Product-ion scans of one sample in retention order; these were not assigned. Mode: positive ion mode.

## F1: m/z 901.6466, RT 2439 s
| m/z | rel. int. |
|---|---|
| 249.0944 | 16 |
| 733.6404 | 3 |
| 869.6924 | 46 |
| 883.6674 | 100 |
| 884.4827 | 2 |

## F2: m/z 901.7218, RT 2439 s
| m/z | rel. int. |
|---|---|
| 249.0233 | 15 |
| 733.9044 | 3 |
| 869.6812 | 45 |
| 883.5712 | 100 |

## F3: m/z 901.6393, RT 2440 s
| m/z | rel. int. |
|---|---|
| 231.0445 | 2 |
| 248.9793 | 18 |
| 733.6870 | 3 |
| 869.7224 | 44 |
| 870.7598 | 16 |
| 883.6783 | 100 |
| 884.6936 | 39 |

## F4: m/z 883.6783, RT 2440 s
| m/z | rel. int. |
|---|---|
| 193.0591 | 2 |
| 213.1317 | 2 |
| 216.9994 | 8 |
| 231.0320 | 10 |
| 249.0505 | 100 |
| 355.2321 | 2 |
| 357.3144 | 9 |
| 435.2271 | 5 |
| 449.3999 | 5 |
| 450.5401 | 2 |
| 491.4916 | 3 |
| 529.3691 | 71 |
| 530.4426 | 13 |
| 571.4893 | 5 |
| 585.4867 | 52 |
| 586.5217 | 11 |
| 603.3968 | 18 |
| 604.4249 | 3 |
| 653.6217 | 5 |

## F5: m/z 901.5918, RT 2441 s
| m/z | rel. int. |
|---|---|
| 231.0638 | 2 |
| 249.0791 | 15 |
| 733.7277 | 3 |
| 869.7708 | 53 |
| 883.6038 | 100 |
| 884.7563 | 2 |

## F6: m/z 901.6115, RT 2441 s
| m/z | rel. int. |
|---|---|
| 249.1278 | 15 |
| 733.8038 | 5 |
| 869.6274 | 47 |
| 883.6436 | 100 |

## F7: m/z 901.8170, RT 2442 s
| m/z | rel. int. |
|---|---|
| 231.0834 | 2 |
| 249.0562 | 24 |
| 733.6281 | 4 |
| 869.6193 | 49 |
| 870.6710 | 18 |
| 883.5482 | 100 |
| 884.6821 | 47 |

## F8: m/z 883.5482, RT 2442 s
| m/z | rel. int. |
|---|---|
| 217.0287 | 5 |
| 231.0472 | 12 |
| 249.1147 | 100 |
| 250.0279 | 4 |
| 356.0526 | 2 |
| 357.3357 | 8 |
| 435.4448 | 4 |
| 449.4907 | 12 |
| 529.3574 | 64 |
| 530.3741 | 8 |
| 571.3689 | 6 |
| 585.5095 | 65 |
| 586.2858 | 11 |
| 603.4996 | 24 |
| 653.7531 | 5 |
| 654.6562 | 5 |

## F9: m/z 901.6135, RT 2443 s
| m/z | rel. int. |
|---|---|
| 231.1123 | 3 |
| 249.0568 | 13 |
| 733.6562 | 2 |
| 869.8152 | 43 |
| 881.8426 | 2 |
| 883.6717 | 100 |

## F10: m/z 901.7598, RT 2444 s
| m/z | rel. int. |
|---|---|
| 231.1442 | 3 |
| 249.0390 | 19 |
| 733.7129 | 4 |
| 869.7232 | 44 |
| 870.7208 | 10 |
| 883.6349 | 100 |
| 884.5898 | 21 |

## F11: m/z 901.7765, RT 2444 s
| m/z | rel. int. |
|---|---|
| 231.1110 | 3 |
| 249.0861 | 22 |
| 733.6467 | 2 |
| 869.6384 | 43 |
| 870.6841 | 19 |
| 883.6373 | 100 |
| 884.6902 | 45 |

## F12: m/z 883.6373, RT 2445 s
| m/z | rel. int. |
|---|---|
| 217.0790 | 6 |
| 231.0452 | 13 |
| 249.0589 | 100 |
| 250.0779 | 2 |
| 338.4207 | 7 |
| 373.3525 | 2 |
| 435.3282 | 9 |
| 449.4380 | 12 |
| 491.3583 | 4 |
| 529.3030 | 81 |
| 530.4301 | 20 |
| 571.5481 | 4 |
| 585.4887 | 76 |
| 586.5248 | 10 |
| 603.4821 | 19 |
| 604.5646 | 6 |

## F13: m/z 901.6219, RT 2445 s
| m/z | rel. int. |
|---|---|
| 249.0504 | 15 |
| 733.8102 | 3 |
| 869.7311 | 42 |
| 883.5972 | 100 |
| 884.6203 | 2 |

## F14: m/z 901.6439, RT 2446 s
| m/z | rel. int. |
|---|---|
| 231.1304 | 2 |
| 249.1122 | 16 |
| 733.7994 | 3 |
| 789.6494 | 2 |
| 869.7527 | 45 |
| 881.6629 | 2 |
| 883.6605 | 100 |

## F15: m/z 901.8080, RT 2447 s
| m/z | rel. int. |
|---|---|
| 231.0110 | 2 |
| 249.0892 | 21 |
| 733.6690 | 4 |
| 869.5999 | 45 |
| 870.6740 | 19 |
| 883.5818 | 100 |
| 884.7599 | 44 |

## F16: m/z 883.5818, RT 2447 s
| m/z | rel. int. |
|---|---|
| 211.1970 | 3 |
| 217.1418 | 5 |
| 231.0805 | 16 |
| 249.0521 | 100 |
| 250.1104 | 3 |
| 277.3347 | 2 |
| 338.3995 | 3 |
| 339.3820 | 2 |
| 357.2842 | 8 |
| 435.4448 | 7 |
| 449.4561 | 5 |
| 491.4708 | 2 |
| 529.3153 | 63 |
| 530.4234 | 11 |
| 571.5944 | 4 |
| 585.5133 | 50 |
| 586.6039 | 11 |
| 603.5148 | 21 |
| 604.5292 | 3 |

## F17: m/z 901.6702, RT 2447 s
| m/z | rel. int. |
|---|---|
| 249.0258 | 18 |
| 733.8300 | 3 |
| 869.6224 | 46 |
| 883.6562 | 100 |
| 884.7715 | 4 |

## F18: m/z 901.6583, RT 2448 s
| m/z | rel. int. |
|---|---|
| 249.1685 | 13 |
| 733.5455 | 4 |
| 869.6083 | 45 |
| 881.7358 | 2 |
| 883.6597 | 100 |
| 884.6246 | 2 |

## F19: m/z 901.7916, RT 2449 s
| m/z | rel. int. |
|---|---|
| 231.0424 | 2 |
| 249.0986 | 23 |
| 733.6480 | 3 |
| 869.7390 | 48 |
| 870.7206 | 18 |
| 883.6722 | 100 |
| 884.6503 | 40 |

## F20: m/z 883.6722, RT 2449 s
| m/z | rel. int. |
|---|---|
| 217.0236 | 9 |
| 231.0780 | 17 |
| 249.1355 | 100 |
| 250.1234 | 5 |
| 319.3925 | 6 |
| 337.3322 | 39 |
| 339.3615 | 3 |
| 357.3492 | 7 |
| 435.3649 | 5 |
| 449.5299 | 5 |
| 529.2806 | 92 |
| 530.3157 | 16 |
| 571.4264 | 4 |
| 585.4677 | 65 |
| 586.4682 | 13 |
| 603.3709 | 18 |
| 604.5300 | 6 |

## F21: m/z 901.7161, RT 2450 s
| m/z | rel. int. |
|---|---|
| 231.1169 | 2 |
| 249.1520 | 20 |
| 733.7899 | 4 |
| 869.7504 | 48 |
| 881.6528 | 3 |
| 883.6079 | 100 |
| 884.5552 | 3 |

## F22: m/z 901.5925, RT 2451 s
| m/z | rel. int. |
|---|---|
| 231.0863 | 3 |
| 249.0196 | 18 |
| 733.7420 | 4 |
| 869.1320 | 4 |
| 869.7377 | 42 |
| 870.6306 | 11 |
| 883.6378 | 100 |
| 884.6540 | 23 |

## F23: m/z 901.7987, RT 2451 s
| m/z | rel. int. |
|---|---|
| 231.1209 | 3 |
| 249.0094 | 22 |
| 733.6743 | 3 |
| 869.7411 | 44 |
| 870.7652 | 19 |
| 883.6919 | 100 |
| 884.6649 | 37 |

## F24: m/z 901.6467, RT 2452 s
| m/z | rel. int. |
|---|---|
| 249.0645 | 21 |
| 867.7617 | 3 |
| 869.6238 | 49 |
| 881.7607 | 6 |
| 882.9682 | 8 |
| 883.6138 | 100 |

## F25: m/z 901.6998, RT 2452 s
| m/z | rel. int. |
|---|---|
| 231.0715 | 3 |
| 249.1174 | 20 |
| 733.7191 | 4 |
| 869.6177 | 42 |
| 870.7470 | 12 |
| 883.6005 | 100 |
| 884.6841 | 22 |

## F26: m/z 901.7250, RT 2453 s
| m/z | rel. int. |
|---|---|
| 231.1134 | 2 |
| 249.0791 | 21 |
| 733.7562 | 3 |
| 869.7130 | 44 |
| 870.6546 | 15 |
| 883.6091 | 100 |
| 884.6151 | 42 |

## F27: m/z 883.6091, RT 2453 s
| m/z | rel. int. |
|---|---|
| 193.1419 | 3 |
| 217.1412 | 7 |
| 231.0224 | 19 |
| 249.1152 | 100 |
| 337.3940 | 32 |
| 338.4110 | 8 |
| 339.3602 | 3 |
| 357.3162 | 6 |
| 435.4449 | 3 |
| 436.3071 | 2 |
| 529.3870 | 75 |
| 530.3901 | 10 |
| 571.7792 | 2 |
| 585.3878 | 54 |
| 586.5906 | 10 |
| 603.4465 | 21 |
| 604.3306 | 3 |
| 653.8072 | 5 |

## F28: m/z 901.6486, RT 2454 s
| m/z | rel. int. |
|---|---|
| 249.1025 | 16 |
| 733.6736 | 4 |
| 869.7403 | 46 |
| 883.6151 | 100 |
| 884.5361 | 4 |

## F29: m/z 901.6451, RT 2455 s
| m/z | rel. int. |
|---|---|
| 249.0536 | 22 |
| 733.8492 | 5 |
| 869.7437 | 48 |
| 870.7788 | 2 |
| 881.7539 | 9 |
| 883.0391 | 12 |
| 883.6655 | 100 |
| 884.8701 | 5 |

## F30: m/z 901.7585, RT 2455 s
| m/z | rel. int. |
|---|---|
| 231.1406 | 3 |
| 249.1086 | 20 |
| 733.6702 | 3 |
| 869.6590 | 43 |
| 870.7554 | 18 |
| 881.7715 | 3 |
| 883.6089 | 100 |
| 884.6389 | 40 |

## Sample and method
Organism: Halococcoides cellulosivorans
MS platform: LTQ XL
Preparation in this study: Freeze-dried biomass extracted by modified Bligh-Dyer, redissolved in hexane:isopropanol:water, analysed by normal-phase HPLC-ion trap MS (LTQ XL).
Material: archaeal biomass lipid extract
Setting: hypersaline lake isolate
Project: Lipidome of archaea From Hypersaline Lakes2
Repository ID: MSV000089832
